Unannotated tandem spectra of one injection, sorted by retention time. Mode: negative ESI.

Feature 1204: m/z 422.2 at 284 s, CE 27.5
124.0  44; 151.0  6; 166.1  2; 203.0  19; 229.1  3; 231.1  3; 232.0  28; 233.0  3; 256.1  50; 257.1  9; 314.2  5; 316.1  100; 317.2  13; 377.1  3; 378.3  4; 389.0  2; 392.3  2; 394.3  3; 404.4  4; 405.1  4; 406.2  5; 407.3  2

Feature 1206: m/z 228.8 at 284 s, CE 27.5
111.2  4; 135.1  2; 137.9  2; 141.1  3; 167.1  5; 171.0  2; 183.1  11; 184.2  11; 184.9  49; 188.9  100; 189.8  5; 206.0  5; 211.1  15; 213.0  3; 229.1  2

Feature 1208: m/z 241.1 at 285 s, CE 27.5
98.8  4; 123.0  3; 126.9  2; 141.0  58; 142.1  8; 143.0  5; 174.0  3; 179.0  4; 195.2  4; 197.0  10; 198.1  4; 205.1  3; 206.4  2; 209.0  6; 213.1  3; 221.3  4; 222.6  14; 223.2  100; 224.2  13; 225.0  7; 226.1  3; 241.4  4

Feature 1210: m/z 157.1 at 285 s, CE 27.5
59.0  1; 71.0  1; 111.1  1; 112.2  1; 113.0  6; 124.9  1; 139.1  5; 157.1  100

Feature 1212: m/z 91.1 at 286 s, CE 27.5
59.0  5; 70.8  7; 74.9  1; 88.9  2; 90.9  100

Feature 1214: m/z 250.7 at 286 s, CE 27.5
137.0  6; 163.2  6; 178.3  8; 179.2  22; 179.9  15; 185.0  7; 188.9  28; 196.1  8; 203.2  5; 205.2  12; 206.3  67; 207.0  100; 218.2  15; 220.2  12; 221.1  6; 222.1  10; 223.1  7; 232.3  20; 233.1  42; 234.2  7; 235.1  9; 250.3  17

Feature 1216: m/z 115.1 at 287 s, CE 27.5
59.1  1; 70.9  9; 97.0  1; 114.9  100

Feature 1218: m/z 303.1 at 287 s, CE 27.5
228.2  3; 231.2  100; 259.1  18

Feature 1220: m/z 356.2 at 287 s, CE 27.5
162.0  100; 263.1  9; 311.2  3; 337.2  3

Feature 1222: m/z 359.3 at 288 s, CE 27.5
203.2  6; 217.1  4; 271.3  11; 281.3  4; 297.2  100; 298.3  19; 315.2  78; 316.2  21; 323.3  5; 341.2  47; 342.2  13

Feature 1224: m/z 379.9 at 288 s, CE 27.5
347.9  100

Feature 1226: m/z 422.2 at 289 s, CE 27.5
123.9  19; 151.0  3; 202.9  5; 232.1  13; 256.1  22; 257.1  3; 316.2  100; 317.1  14; 406.2  4

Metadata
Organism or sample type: Rattus norvegicus
Acquired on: Thermo Q Exactive Orbitrap
Run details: material: brain tissue; method: negative mode, reversed phase C18-PFP; chromatography: Reversed phase; ACE Excel 2 C18-PFP (100 x 2.1mm, 2um)
Title: Cocaine administration and withdrawal
